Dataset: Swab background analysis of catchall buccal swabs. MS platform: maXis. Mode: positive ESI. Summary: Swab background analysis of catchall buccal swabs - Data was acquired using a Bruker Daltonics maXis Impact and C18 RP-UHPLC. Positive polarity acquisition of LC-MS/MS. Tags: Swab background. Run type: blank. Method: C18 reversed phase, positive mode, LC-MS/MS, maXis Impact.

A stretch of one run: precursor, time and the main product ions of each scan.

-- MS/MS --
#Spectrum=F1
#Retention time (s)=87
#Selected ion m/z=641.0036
[630.9890 23]
[617.9722 22]
[608.6762 20]
[603.0161 19]
[602.0195 100]
[564.4522 17]
[563.9705 17]
[563.7345 23]
[559.0098 21]
[541.9979 22]
[540.0094 17]
[538.8185 24]
[520.7294 18]
[519.9901 17]
[517.9896 19]
[511.8256 20]
[510.3379 22]
[491.9659 24]
[485.7765 21]
[483.7498 19]
[477.9818 22]
[474.7664 27]
[473.8701 18]
[457.9984 23]
[457.9367 26]
[456.9861 19]
[446.7736 20]
[363.8026 23]
[351.9630 22]
[331.8886 27]
[318.8445 23]
[310.9224 26]
[303.9609 19]
[229.9257 20]
[186.1166 19]
[158.0808 19]

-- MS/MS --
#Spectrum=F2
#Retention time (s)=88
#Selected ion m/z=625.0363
[623.0311 30]
[622.0293 100]
[558.0167 5]
[541.0081 4]
[540.0045 12]
[477.9887 6]
[475.9930 3]
[455.9873 3]
[415.9716 3]
[413.9765 3]
[393.9708 4]
[331.9525 3]

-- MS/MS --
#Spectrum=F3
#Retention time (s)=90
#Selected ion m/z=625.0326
[623.0305 34]
[622.0289 100]
[558.0151 4]
[541.0082 4]
[540.0056 14]
[477.9879 6]
[475.9930 4]
[455.9847 4]
[415.9699 2]
[413.9780 3]
[393.9698 4]
[331.9534 3]
[289.9424 2]

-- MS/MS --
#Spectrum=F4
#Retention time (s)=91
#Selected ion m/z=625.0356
[623.0304 29]
[622.0284 100]
[558.0148 3]
[541.0067 3]
[540.0046 12]
[477.9891 4]
[475.9925 3]
[455.9857 3]
[415.9709 2]
[413.9761 2]
[393.9691 4]
[331.9548 2]

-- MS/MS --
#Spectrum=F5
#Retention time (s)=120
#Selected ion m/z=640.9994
[637.9855 21]
[622.0252 18]
[617.9675 19]
[603.1122 24]
[603.0253 33]
[602.0201 100]
[582.0058 28]
[555.7244 17]
[532.6845 21]
[525.1260 22]
[523.3371 22]
[518.0066 32]
[488.9281 22]
[477.9690 20]
[474.0608 20]
[469.1818 17]
[468.6996 21]
[455.9877 25]
[455.7824 26]
[428.2525 18]
[420.8705 17]
[414.7787 25]
[412.7365 26]
[390.8949 17]
[379.1798 16]
[358.8860 15]
[358.7504 25]
[341.9534 20]
[333.0022 21]
[304.8803 17]
[292.9230 19]
[276.0635 22]
[268.9646 22]
[186.9656 22]
[172.0971 18]
[90.9784 23]

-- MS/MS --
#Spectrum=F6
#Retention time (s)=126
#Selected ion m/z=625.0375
[623.0315 34]
[622.0279 100]
[558.0152 6]
[541.0073 4]
[540.0047 14]
[477.9896 7]
[475.9931 3]
[455.9871 3]
[415.9733 3]
[413.9759 2]
[393.9708 5]
[331.9546 3]

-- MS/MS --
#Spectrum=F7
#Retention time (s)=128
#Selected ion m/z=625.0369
[623.0313 34]
[622.0287 100]
[558.0166 4]
[541.0081 4]
[540.0058 13]
[477.9883 5]
[475.9940 4]
[455.9880 3]
[415.9715 3]
[413.9774 3]
[393.9708 4]
[331.9534 3]

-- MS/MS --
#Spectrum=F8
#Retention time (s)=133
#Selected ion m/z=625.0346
[623.0317 37]
[622.0289 100]
[558.0168 5]
[541.0066 5]
[540.0053 12]
[477.9873 5]
[475.9923 3]
[455.9882 3]
[415.9733 3]
[413.9774 3]
[393.9687 4]
[351.9585 2]
[331.9528 2]

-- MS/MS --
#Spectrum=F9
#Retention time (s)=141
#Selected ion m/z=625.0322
[623.0319 34]
[622.0281 100]
[558.0156 4]
[541.0066 3]
[540.0058 15]
[477.9883 6]
[475.9919 4]
[455.9863 3]
[415.9719 3]
[413.9763 2]
[393.9715 4]
[351.9596 2]
[331.9509 4]

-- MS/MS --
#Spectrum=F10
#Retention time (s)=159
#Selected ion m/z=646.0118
[644.0111 100]
[622.8448 11]
[620.2625 8]
[611.7701 9]
[585.0709 8]
[582.1027 10]
[577.7076 9]
[566.6932 7]
[557.9243 11]
[526.4021 12]
[510.8904 7]
[507.8974 10]
[503.1724 10]
[483.7015 12]
[482.7794 8]
[480.8330 10]
[478.8253 8]
[476.7307 8]
[460.7062 12]
[456.9586 9]
[443.0370 12]
[442.0081 9]
[439.1787 10]
[395.2344 8]
[395.1395 8]
[392.8231 8]
[387.8294 7]
[380.0899 12]
[338.1622 14]
[329.1667 8]
[284.9034 9]
[240.0804 9]
[233.1688 9]
[232.8714 7]
[138.1049 7]
[87.0451 16]

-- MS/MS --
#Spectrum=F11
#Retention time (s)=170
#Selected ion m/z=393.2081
[393.2096 100]
[352.9670 18]
[347.1868 12]
[327.1600 13]
[317.0487 12]
[312.1647 14]
[312.0277 12]
[311.8767 14]
[311.1671 18]
[298.9969 15]
[297.9836 14]
[296.9138 18]
[288.9852 12]
[285.8909 16]
[273.8907 14]
[273.1181 14]
[259.1499 12]
[249.9608 12]
[247.9375 12]
[216.8962 14]
[216.1297 13]
[206.0636 12]
[198.0435 13]
[197.0348 13]
[187.0073 13]
[172.9587 13]
[167.0177 12]
[160.9913 12]
[149.0253 26]
[144.9638 12]
[144.0078 12]
[136.9298 14]
[131.0000 15]
[127.0884 13]
[125.9970 13]
[100.0799 18]

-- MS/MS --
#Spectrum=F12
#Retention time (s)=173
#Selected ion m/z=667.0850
[648.9895 4]
[648.2097 3]
[624.0392 4]
[623.0293 24]
[622.1603 3]
[622.0289 100]
[584.8065 3]
[558.0558 5]
[558.0116 8]
[546.7943 4]
[541.0114 4]
[540.8921 3]
[540.0080 12]
[535.3254 3]
[519.9991 4]
[516.7581 3]
[489.1519 4]
[483.2993 3]
[477.9931 3]
[476.0062 6]
[471.7992 3]
[466.8976 3]
[455.9773 4]
[413.9748 3]
[393.9702 3]
[385.8872 3]
[373.9596 3]
[359.2399 3]
[351.9815 3]
[347.8348 4]
[331.9465 3]
[313.2107 3]
[289.9966 3]
[287.9485 3]
[264.8814 3]
[245.9411 3]

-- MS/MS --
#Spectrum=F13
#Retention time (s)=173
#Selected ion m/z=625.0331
[623.0301 35]
[622.0287 100]
[558.0151 5]
[541.0063 4]
[540.0043 13]
[477.9882 7]
[475.9929 4]
[455.9871 3]
[415.9708 3]
[413.9756 2]
[393.9709 4]
[331.9546 2]

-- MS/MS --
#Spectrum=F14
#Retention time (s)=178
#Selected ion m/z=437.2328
[437.2354 100]
[416.1809 9]
[413.8197 8]
[381.8753 9]
[378.3480 10]
[375.2428 8]
[345.8617 8]
[338.8136 8]
[335.8667 12]
[328.8857 8]
[315.8006 10]
[292.0352 8]
[289.8852 11]
[288.9821 9]
[279.1974 9]
[275.9050 10]
[272.1466 8]
[253.1015 8]
[251.1002 9]
[250.1591 8]
[248.9405 11]
[240.9686 9]
[239.1327 10]
[238.8868 8]
[230.1404 9]
[216.1211 8]
[214.0015 8]
[202.1129 8]
[194.9307 7]
[190.1198 10]
[172.0973 10]
[160.9182 10]
[154.0178 10]
[148.0876 7]
[143.0171 8]
[101.0649 12]

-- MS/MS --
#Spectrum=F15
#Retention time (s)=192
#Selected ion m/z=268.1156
[258.1331 8]
[247.9531 10]
[234.8994 7]
[209.9863 7]
[207.0436 9]
[206.1663 7]
[205.8834 7]
[188.0800 8]
[187.1162 8]
[186.1137 34]
[180.0665 7]
[173.0973 11]
[172.0979 30]
[167.9002 9]
[167.0819 40]
[160.0617 9]
[154.9419 7]
[151.0833 8]
[150.0766 7]
[149.0693 45]
[142.9813 8]
[142.9528 7]
[124.0784 9]
[123.0911 11]
[122.0822 8]
[121.0778 14]
[113.9663 10]
[112.0781 10]
[108.0657 7]
[106.0666 25]
[102.0626 14]
[101.0601 100]
[94.0640 7]
[93.0687 7]
[87.0403 9]
[86.0573 8]

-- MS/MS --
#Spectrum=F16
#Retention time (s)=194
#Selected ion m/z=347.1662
[347.1677 100]
[314.1489 5]
[301.1648 9]
[298.1105 6]
[294.8592 9]
[290.9080 5]
[287.0720 5]
[279.9584 5]
[277.3432 9]
[269.8846 5]
[266.8589 5]
[258.8459 6]
[255.0566 5]
[253.1013 6]
[250.9361 5]
[246.9366 7]
[239.8309 5]
[231.1119 7]
[228.8627 5]
[226.1398 7]
[222.9491 6]
[218.9330 6]
[215.8842 5]
[215.1400 5]
[203.9882 6]
[202.1042 8]
[202.0195 6]
[187.1106 7]
[182.1856 6]
[174.9043 5]
[170.0996 6]
[128.8945 6]
[127.0413 5]
[115.9788 6]
[101.0588 6]
[87.0450 7]

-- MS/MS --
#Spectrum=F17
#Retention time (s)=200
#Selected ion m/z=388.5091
[350.8002 50]
[331.2116 47]
[317.2188 47]
[309.8892 49]
[306.8587 48]
[305.8947 51]
[295.9759 59]
[269.9566 54]
[269.1569 47]
[256.9463 56]
[254.0860 51]
[245.9443 55]
[236.1046 54]
[235.9672 74]
[231.1423 51]
[225.1305 52]
[217.0925 60]
[212.9121 51]
[206.2577 60]
[205.0887 69]
[203.9599 57]
[187.9983 51]
[172.0944 57]
[162.0374 51]
[156.8907 57]
[151.0369 60]
[149.9832 48]
[149.0245 100]
[145.0524 56]
[144.9590 62]
[131.9758 58]
[118.0650 50]
[115.9590 92]
[82.0079 50]

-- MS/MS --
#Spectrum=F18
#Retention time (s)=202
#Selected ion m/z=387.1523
[387.1515 100]
[373.9673 9]
[360.8658 10]
[334.3633 10]
[329.1667 10]
[320.8552 10]
[312.9379 12]
[306.8586 10]
[302.2268 10]
[295.0974 10]
[290.9183 10]
[280.9888 12]
[274.0783 10]
[272.8815 12]
[265.9503 10]
[257.1630 12]
[251.8409 12]
[241.8612 12]
[239.0587 12]
[202.9134 11]
[201.1049 9]
[200.9217 9]
[187.1106 9]
[175.0910 9]
[172.0943 16]
[165.1039 9]
[158.1033 11]
[144.0842 9]
[131.0000 12]
[125.9992 11]
[124.0806 14]
[115.9574 16]
[105.0305 9]
[101.0588 12]
[95.0877 13]
[77.0405 15]

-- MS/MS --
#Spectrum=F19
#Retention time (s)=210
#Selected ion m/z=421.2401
[421.2403 100]
[418.2719 2]
[400.0585 6]
[392.8663 2]
[382.0505 4]
[340.1356 2]
[313.3635 3]
[304.0925 3]
[291.1590 3]
[262.8951 2]
[257.0768 2]
[248.9841 2]
[236.0037 2]
[229.1364 3]
[228.9860 2]
[223.0441 2]
[219.0212 2]
[214.0582 2]
[210.1534 2]
[205.0408 3]
[194.0992 2]
[193.0979 2]
[191.0253 2]
[188.0800 2]
[182.0944 2]
[178.9992 3]
[172.0995 2]
[163.0284 2]
[151.0441 2]
[141.0716 5]
[140.0674 11]
[127.0077 2]
[123.0894 2]
[115.9659 2]
[112.1161 2]
[100.9889 5]

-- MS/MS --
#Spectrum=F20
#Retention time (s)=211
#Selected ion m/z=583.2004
[305.0980 2]
[304.0972 18]
[303.0956 100]

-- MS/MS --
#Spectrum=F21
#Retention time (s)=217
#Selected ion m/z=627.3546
[627.3545 100]
[625.0342 4]
[624.4142 1]
[624.0323 9]
[623.0253 1]
[622.8155 1]
[597.2916 1]
[544.2220 1]
[542.0106 2]
[522.7732 1]
[489.7724 1]
[480.9641 1]
[442.9452 1]
[438.4751 1]
[416.8828 1]
[413.9814 1]
[395.9717 2]
[389.0025 1]
[382.7654 1]
[376.9183 1]
[360.9038 2]
[356.4269 1]
[336.7161 1]
[333.9505 2]
[315.6839 1]
[312.9348 1]
[308.8831 1]
[273.9402 1]
[273.0689 1]
[267.1092 1]
[222.1218 2]
[214.9302 1]
[172.0938 1]
[157.9584 1]
[103.0755 1]
[86.0592 1]

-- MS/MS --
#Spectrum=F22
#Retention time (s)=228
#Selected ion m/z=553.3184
[553.3190 100]
[525.9234 6]
[507.3152 7]
[500.1312 4]
[499.7444 5]
[468.1744 8]
[466.0990 5]
[451.3659 4]
[451.3026 5]
[437.1396 7]
[435.0844 5]
[433.9406 4]
[402.8638 5]
[376.9066 6]
[362.9196 6]
[359.0064 6]
[331.8633 5]
[331.2189 6]
[321.9886 5]
[310.1342 5]
[310.0046 6]
[287.1631 6]
[256.9272 6]
[256.1311 5]
[244.1578 6]
[230.1157 5]
[202.8540 5]
[195.0722 7]
[186.1139 5]
[172.0952 9]
[161.0821 6]
[159.0171 5]
[119.9609 5]
[104.0771 7]
[101.0589 5]
[86.0592 7]

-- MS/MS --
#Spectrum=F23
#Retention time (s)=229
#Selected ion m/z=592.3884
[592.3862 50]
[575.3515 10]
[538.7764 7]
[502.8513 7]
[498.7314 7]
[496.3234 8]
[427.1913 8]
[416.9719 9]
[411.2793 7]
[378.8815 9]
[367.2197 8]
[355.2154 7]
[354.0884 7]
[303.1053 7]
[283.1780 10]
[275.1062 8]
[270.1559 7]
[259.0731 9]
[226.8862 7]
[205.1513 7]
[204.9577 7]
[195.0777 9]
[191.1289 11]
[176.0869 7]
[149.1054 9]
[148.1051 18]
[147.1036 22]
[135.0056 8]
[133.0855 23]
[132.9941 8]
[131.0729 9]
[128.0675 7]
[104.0822 12]
[103.0767 100]
[89.0610 11]
[60.0002 9]

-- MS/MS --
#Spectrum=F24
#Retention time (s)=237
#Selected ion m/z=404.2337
[404.2332 100]
[362.1885 9]
[361.1835 46]

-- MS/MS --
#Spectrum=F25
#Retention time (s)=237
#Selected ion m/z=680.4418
[680.4399 63]
[677.4246 7]
[664.4237 7]
[663.4124 25]
[662.8083 8]
[645.0701 7]
[622.0243 8]
[552.9481 7]
[513.1272 6]
[508.4800 9]
[505.7176 9]
[497.6752 9]
[422.9324 8]
[416.8176 10]
[341.8722 6]
[323.2113 8]
[297.1844 7]
[280.1747 6]
[279.1739 9]
[263.1466 9]
[253.1677 7]
[223.1510 6]
[199.0296 8]
[195.1249 10]
[194.8639 7]
[191.1285 14]
[177.1105 8]
[175.1015 8]
[172.1021 6]
[148.1044 10]
[147.1024 86]
[133.0845 20]
[117.0927 8]
[104.0791 8]
[103.0748 100]
[89.0623 12]

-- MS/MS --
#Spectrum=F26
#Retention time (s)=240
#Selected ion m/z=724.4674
[724.4643 68]
[708.4442 6]
[707.4424 11]
[701.9587 6]
[644.0002 8]
[608.0828 6]
[587.9889 5]
[575.3447 6]
[552.8221 5]
[542.7943 5]
[521.9505 5]
[485.1019 6]
[456.3001 6]
[413.9043 5]
[413.4716 6]
[342.0009 6]
[333.0377 6]
[323.2134 19]
[251.0811 6]
[248.9058 7]
[235.1586 10]
[213.1413 6]
[212.8975 5]
[192.1316 10]
[191.1239 9]
[177.1152 10]
[159.1033 10]
[153.1012 8]
[148.9913 5]
[148.1076 13]
[147.1010 81]
[133.0837 20]
[117.0907 14]
[115.0733 6]
[104.0798 10]
[103.0758 100]

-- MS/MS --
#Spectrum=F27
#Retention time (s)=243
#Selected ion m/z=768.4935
[768.4935 100]
[752.4612 9]
[751.4643 9]
[623.3760 11]
[622.0513 10]
[580.1187 10]
[562.3522 8]
[536.7111 9]
[518.2325 8]
[474.9310 11]
[472.8578 9]
[398.2441 9]
[323.2098 10]
[321.9850 8]
[297.1708 8]
[254.1019 8]
[249.1662 8]
[235.1595 9]
[221.1370 9]
[197.1297 9]
[191.1333 16]
[175.0989 8]
[161.1160 19]
[158.0858 8]
[148.1075 23]
[147.1017 92]
[133.0872 32]
[133.0630 10]
[131.9598 9]
[131.0706 11]
[117.0910 11]
[115.0770 23]
[105.0856 10]
[104.0788 10]
[103.0758 98]
[89.0675 12]

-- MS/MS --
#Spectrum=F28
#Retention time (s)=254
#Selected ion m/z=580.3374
[580.3381 100]
[577.1298 2]
[538.2911 4]
[537.2865 11]
[313.1491 2]

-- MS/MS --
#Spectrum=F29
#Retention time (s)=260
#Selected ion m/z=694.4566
[694.4601 5]
[691.4547 3]
[429.2700 4]
[425.2702 3]
[398.2662 3]
[381.2477 6]
[341.2180 4]
[340.9650 3]
[337.2219 6]
[297.1893 3]
[293.1919 12]
[279.1806 6]
[266.1963 4]
[250.1731 4]
[249.1675 9]
[235.1551 7]
[209.1380 3]
[192.1317 3]
[191.1271 15]
[178.1163 3]
[177.1141 3]
[175.1318 6]
[161.1175 3]
[149.1094 4]
[148.1065 11]
[147.1025 91]
[134.0947 3]
[133.0874 6]
[131.1080 4]
[129.0898 3]
[117.0916 5]
[114.0938 3]
[104.0808 11]
[103.0755 100]
[97.0638 3]
[73.0298 3]

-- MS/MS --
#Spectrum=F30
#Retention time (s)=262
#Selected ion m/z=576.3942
[576.3950 61]
[574.8286 20]
[574.3134 15]
[573.2503 11]
[573.1381 11]
[561.3436 12]
[520.1946 12]
[519.2876 14]
[519.1931 84]
[422.1397 12]
[393.0871 13]
[367.1283 11]
[344.0003 11]
[332.6713 11]
[292.0928 12]
[273.0636 25]
[269.0828 19]
[268.0836 84]
[257.0517 18]
[256.1056 12]
[219.0767 37]
[218.0572 14]
[211.0723 11]
[185.0548 12]
[175.1407 13]
[175.0910 15]
[163.0316 12]
[156.0774 14]
[147.1020 44]
[133.0850 46]
[131.1076 47]
[117.0920 25]
[113.0603 15]
[103.0752 100]
[89.0626 25]
[87.0794 13]

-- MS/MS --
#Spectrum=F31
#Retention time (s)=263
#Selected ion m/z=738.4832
[738.4794 8]
[721.3563 5]
[530.3552 5]
[520.1804 5]
[519.1756 7]
[514.3338 9]
[508.1393 5]
[498.0700 5]
[453.1373 5]
[428.8242 5]
[381.2445 6]
[352.1531 5]
[337.2186 10]
[293.1934 10]
[279.1805 5]
[270.1198 5]
[259.0698 5]
[253.1654 7]
[249.1743 10]
[235.1530 6]
[221.1360 7]
[191.1267 10]
[177.1105 7]
[173.1165 8]
[157.0858 5]
[148.1019 7]
[147.1015 71]
[134.0877 9]
[133.0866 16]
[131.1069 9]
[117.0932 7]
[105.0814 5]
[104.0770 9]
[103.0758 100]
[87.0432 7]
[80.9526 6]

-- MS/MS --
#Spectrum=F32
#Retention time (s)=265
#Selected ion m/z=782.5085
[782.5068 15]
[779.4327 4]
[517.3077 3]
[455.3196 3]
[442.2984 5]
[425.2753 4]
[386.2445 3]
[385.2404 5]
[381.2481 6]
[367.2278 5]
[341.2180 6]
[337.2228 7]
[323.2037 5]
[297.1902 6]
[293.1940 8]
[280.1847 4]
[279.1826 7]
[265.1600 4]
[253.1608 3]
[249.1701 4]
[235.1536 9]
[221.1390 3]
[217.1452 4]
[192.1343 8]
[191.1272 13]
[177.1103 6]
[175.1340 6]
[173.1205 8]
[161.1158 4]
[148.1057 11]
[147.1021 92]
[131.1085 5]
[129.0910 4]
[117.0945 6]
[103.0759 100]
[89.0624 4]

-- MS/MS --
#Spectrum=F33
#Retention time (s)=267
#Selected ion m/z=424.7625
[408.2222 20]
[407.2247 100]
[379.1593 20]
[363.1971 75]
[361.1819 16]
[359.2086 12]
[349.2195 11]
[349.1822 19]
[335.1463 12]
[331.2198 21]
[320.1741 13]
[319.1720 18]
[315.1736 12]
[301.1613 11]
[275.1509 21]
[244.1268 14]
[234.1110 11]
[231.1210 22]
[211.0742 15]
[199.0939 18]
[195.1127 12]
[193.0608 30]
[191.1289 14]
[187.0971 12]
[183.0724 13]
[156.0750 12]
[147.1031 45]
[126.0634 16]
[104.0803 16]
[103.0753 99]
[89.0621 13]

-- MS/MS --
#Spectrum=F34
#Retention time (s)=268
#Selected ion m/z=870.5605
[870.5577 26]
[779.6885 6]
[692.7712 5]
[557.3538 5]
[473.2930 17]
[469.3007 10]
[438.2130 5]
[425.2707 6]
[411.2688 7]
[398.2691 7]
[381.2485 7]
[367.2326 11]
[323.2076 10]
[279.1823 8]
[271.1307 6]
[254.1025 5]
[247.9408 5]
[235.1528 7]
[205.1440 7]
[192.1347 9]
[191.1283 15]
[177.1096 10]
[175.1319 5]
[173.1175 7]
[172.0964 5]
[161.1207 9]
[151.1029 5]
[148.1074 8]
[147.1017 100]
[133.0883 31]
[131.1097 5]
[117.1100 7]
[117.0901 16]
[103.0762 99]
[91.9672 5]
[89.0600 6]

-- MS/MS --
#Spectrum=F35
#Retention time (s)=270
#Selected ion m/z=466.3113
[451.2518 67]
[447.2527 28]
[430.2751 16]
[408.2267 11]
[407.2253 30]
[391.2017 10]
[379.9197 11]
[363.2533 13]
[363.1990 37]
[347.7129 13]
[331.2119 14]
[277.0912 11]
[257.0867 13]
[253.1640 14]
[235.1505 13]
[234.1183 16]
[222.0833 12]
[195.1155 14]
[191.1629 11]
[189.0467 16]
[173.0930 12]
[172.0986 17]
[159.0398 12]
[147.0991 37]
[146.1032 13]
[145.0166 11]
[140.1029 14]
[133.0882 34]
[132.9920 11]
[124.0802 12]
[113.0611 13]
[104.0792 11]
[103.0753 100]
[89.0627 16]

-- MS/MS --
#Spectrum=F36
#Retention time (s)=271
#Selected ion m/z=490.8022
[478.2660 15]
[452.2598 15]
[451.2478 77]
[448.2642 13]
[447.2543 27]
[407.2221 53]
[364.2017 12]
[363.2005 45]
[319.1783 20]
[301.1608 14]
[300.1499 21]
[280.0818 14]
[278.1414 17]
[273.1270 12]
[221.1392 15]
[209.1403 14]
[200.1014 15]
[199.0955 14]
[191.1297 16]
[189.0466 12]
[177.1183 18]
[177.0724 15]
[173.1006 23]
[161.0166 12]
[151.0870 23]
[149.1347 12]
[147.1035 48]
[135.0889 12]
[133.0861 60]
[131.0684 15]
[129.0798 14]
[104.0827 30]
[103.0764 100]
[89.0617 22]

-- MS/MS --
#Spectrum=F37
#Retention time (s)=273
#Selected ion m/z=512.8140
[497.2100 19]
[496.2776 27]
[495.2728 54]
[493.3075 16]
[492.2778 20]
[491.3380 16]
[491.2837 29]
[451.2516 61]
[447.2533 33]
[435.1779 25]
[363.1973 22]
[325.1469 24]
[281.1154 42]
[275.1490 25]
[261.1295 19]
[235.1537 20]
[219.0767 87]
[217.1094 91]
[215.1125 16]
[195.1072 16]
[191.1278 32]
[184.1094 16]
[177.1100 19]
[175.0516 27]
[173.1000 23]
[173.0786 31]
[172.0963 19]
[155.0699 53]
[140.1004 16]
[133.0881 27]
[129.0733 29]
[126.0841 17]
[117.0895 27]
[105.0774 22]
[103.0757 100]
[89.0584 21]

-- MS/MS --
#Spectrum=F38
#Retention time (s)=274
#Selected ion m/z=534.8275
[496.2756 17]
[495.2759 43]
[491.2749 56]
[453.2010 15]
[452.2387 15]
[451.2514 47]
[447.2583 18]
[427.1833 16]
[409.2196 15]
[408.2249 15]
[407.2895 17]
[407.2341 20]
[405.2134 16]
[403.2347 17]
[392.3151 15]
[370.1364 15]
[361.1780 18]
[345.1962 16]
[344.6754 21]
[314.0117 17]
[268.0849 16]
[231.1204 19]
[205.0944 15]
[173.0987 40]
[160.0895 16]
[155.0727 27]
[151.0849 64]
[147.1030 43]
[145.0141 20]
[133.0831 23]
[129.0732 26]
[104.0771 15]
[103.0753 100]

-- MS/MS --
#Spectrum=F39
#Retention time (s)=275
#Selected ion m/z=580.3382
[580.3363 35]
[561.4475 4]
[539.3065 4]
[521.1965 5]
[520.1951 14]
[519.1924 23]
[478.2645 4]
[475.2084 4]
[435.1894 4]
[362.1154 10]
[361.1786 5]
[361.1170 42]
[291.0775 10]
[273.0632 16]
[269.0928 4]
[268.0842 100]
[257.0528 8]
[255.0554 10]
[252.0822 6]
[251.0811 44]
[225.0622 4]
[219.0762 21]
[218.0426 6]
[211.0739 7]
[182.0408 4]
[181.0688 4]
[178.0438 4]
[174.0220 4]
[163.0290 10]
[156.0753 5]
[155.0713 7]
[147.1055 4]
[145.0168 6]
[107.0719 4]
[103.0766 6]
[89.0600 5]

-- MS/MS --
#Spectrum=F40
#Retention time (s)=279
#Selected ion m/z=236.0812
[229.0776 10]
[211.0626 23]
[203.0236 12]
[187.0281 9]
[185.0512 10]
[185.0144 13]
[181.0402 25]
[177.0445 9]
[175.0265 11]
[173.0822 7]
[169.0159 9]
[167.0402 17]
[167.0034 15]
[163.0271 78]
[159.0327 25]
[157.0172 36]
[156.0739 13]
[155.0706 100]
[155.0349 8]
[153.0233 7]
[151.0075 8]
[145.0166 52]
[143.0008 7]
[141.0226 50]
[139.0060 49]
[137.0294 7]
[127.0764 23]
[123.0122 12]
[120.9957 24]
[119.0028 12]
[113.0597 16]
[111.0444 44]
[100.9909 29]
[99.0433 10]
[83.0503 10]
[82.9824 9]
